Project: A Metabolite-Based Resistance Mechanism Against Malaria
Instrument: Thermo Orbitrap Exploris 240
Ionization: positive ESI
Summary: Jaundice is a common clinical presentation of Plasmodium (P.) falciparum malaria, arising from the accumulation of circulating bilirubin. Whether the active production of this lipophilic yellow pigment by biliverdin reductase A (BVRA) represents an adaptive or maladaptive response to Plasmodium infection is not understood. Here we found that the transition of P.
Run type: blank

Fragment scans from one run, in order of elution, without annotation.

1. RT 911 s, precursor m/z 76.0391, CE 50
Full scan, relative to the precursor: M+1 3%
[50.068, 41] [76.039, 100]

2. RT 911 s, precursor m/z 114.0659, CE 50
[44.049, 100] [55.054, 21] [72.081, 21] [114.066, 85]

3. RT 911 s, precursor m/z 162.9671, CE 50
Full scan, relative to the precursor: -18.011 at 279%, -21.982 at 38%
[42.601, 90] [119.272, 93] [160.613, 100]

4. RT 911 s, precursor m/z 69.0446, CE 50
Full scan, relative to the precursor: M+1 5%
[53.549, 8] [69.045, 100]

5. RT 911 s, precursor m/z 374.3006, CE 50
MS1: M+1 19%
[58.083, 100] [82.885, 94] [166.955, 82] [224.171, 76]

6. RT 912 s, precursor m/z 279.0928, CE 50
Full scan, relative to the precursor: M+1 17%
[101.104, 40] [201.046, 60] [219.058, 72] [279.095, 100]

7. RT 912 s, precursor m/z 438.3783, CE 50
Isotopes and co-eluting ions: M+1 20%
[67.948, 100] [122.994, 94] [146.804, 83]

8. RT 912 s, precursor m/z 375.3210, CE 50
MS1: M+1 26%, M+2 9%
[64.905, 100] [83.112, 92] [117.137, 100] [124.010, 94] [235.081, 98] [240.099, 87]

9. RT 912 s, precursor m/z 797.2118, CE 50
[84.080, 100] [87.922, 61] [110.071, 83] [164.991, 63] [520.990, 65]

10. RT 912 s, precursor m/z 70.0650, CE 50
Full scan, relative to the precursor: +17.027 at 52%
[64.526, 24] [70.065, 100]

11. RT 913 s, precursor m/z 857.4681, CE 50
[129.103, 90] [229.508, 100] [413.882, 94]

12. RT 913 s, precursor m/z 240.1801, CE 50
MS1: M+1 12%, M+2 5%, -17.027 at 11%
[52.826, 100] [64.839, 75] [68.185, 95]

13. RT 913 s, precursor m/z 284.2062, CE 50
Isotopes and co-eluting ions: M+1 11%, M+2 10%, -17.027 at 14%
[60.789, 78] [72.270, 74] [92.332, 77] [110.134, 76] [134.651, 100] [269.617, 75]

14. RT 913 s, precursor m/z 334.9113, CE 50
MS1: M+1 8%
[54.017, 72] [58.871, 86] [64.253, 83] [65.599, 82] [73.562, 100] [86.728, 86] [87.905, 85] [119.422, 81] [119.646, 84] [142.484, 91] [167.160, 81]

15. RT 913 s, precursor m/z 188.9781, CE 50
[51.179, 79] [58.068, 78] [61.890, 79] [72.771, 80] [87.043, 100]

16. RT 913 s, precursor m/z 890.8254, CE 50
[110.071, 100] [138.872, 39] [340.756, 32] [623.718, 41]

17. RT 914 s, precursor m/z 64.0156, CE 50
[41.928, 100]

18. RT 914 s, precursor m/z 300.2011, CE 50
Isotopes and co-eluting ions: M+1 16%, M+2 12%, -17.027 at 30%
[63.056, 100] [172.420, 95]

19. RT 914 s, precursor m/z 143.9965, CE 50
[49.044, 25] [64.006, 27] [72.081, 100] [94.586, 27] [124.805, 24]

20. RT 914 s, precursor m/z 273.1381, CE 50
[55.094, 76] [94.899, 80] [132.359, 87] [142.362, 76] [180.081, 100] [185.987, 75] [268.447, 81]

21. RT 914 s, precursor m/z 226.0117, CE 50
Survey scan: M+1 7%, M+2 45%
[55.602, 94] [60.998, 93] [61.802, 87] [168.580, 100]

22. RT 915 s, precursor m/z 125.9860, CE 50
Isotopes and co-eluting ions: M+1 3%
[69.061, 35] [80.918, 36] [84.960, 100] [87.043, 36]

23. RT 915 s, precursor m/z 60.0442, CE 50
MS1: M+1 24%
[42.034, 2] [43.018, 37] [48.956, 1] [60.044, 100]

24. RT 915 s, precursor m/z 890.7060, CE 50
[110.071, 100] [126.117, 27] [129.102, 43] [279.284, 31]

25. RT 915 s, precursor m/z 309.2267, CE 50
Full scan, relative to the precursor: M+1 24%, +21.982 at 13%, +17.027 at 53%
[56.001, 61] [59.049, 100] [115.139, 64] [188.882, 62]

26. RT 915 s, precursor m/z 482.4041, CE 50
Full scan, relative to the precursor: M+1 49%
[55.761, 93] [61.422, 88] [61.879, 96] [64.274, 91] [71.624, 83] [136.728, 91] [163.862, 100] [183.879, 85]

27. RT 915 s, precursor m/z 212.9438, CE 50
[48.731, 83] [55.453, 83] [56.976, 78] [58.614, 80] [94.719, 86] [95.632, 79] [96.604, 88] [99.344, 76] [127.066, 88] [160.729, 100]

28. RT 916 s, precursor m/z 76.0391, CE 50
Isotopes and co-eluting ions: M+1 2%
[48.737, 54] [50.742, 48] [76.039, 100]

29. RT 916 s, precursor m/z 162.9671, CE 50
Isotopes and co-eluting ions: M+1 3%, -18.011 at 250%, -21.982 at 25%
[43.796, 100] [48.787, 98] [52.371, 100] [74.308, 79] [80.267, 84] [81.798, 94] [109.814, 94] [129.782, 82] [131.377, 80]

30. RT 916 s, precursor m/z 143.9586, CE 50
[64.844, 40] [72.081, 100] [78.696, 43] [89.343, 51] [98.060, 50] [98.465, 47] [142.361, 44]
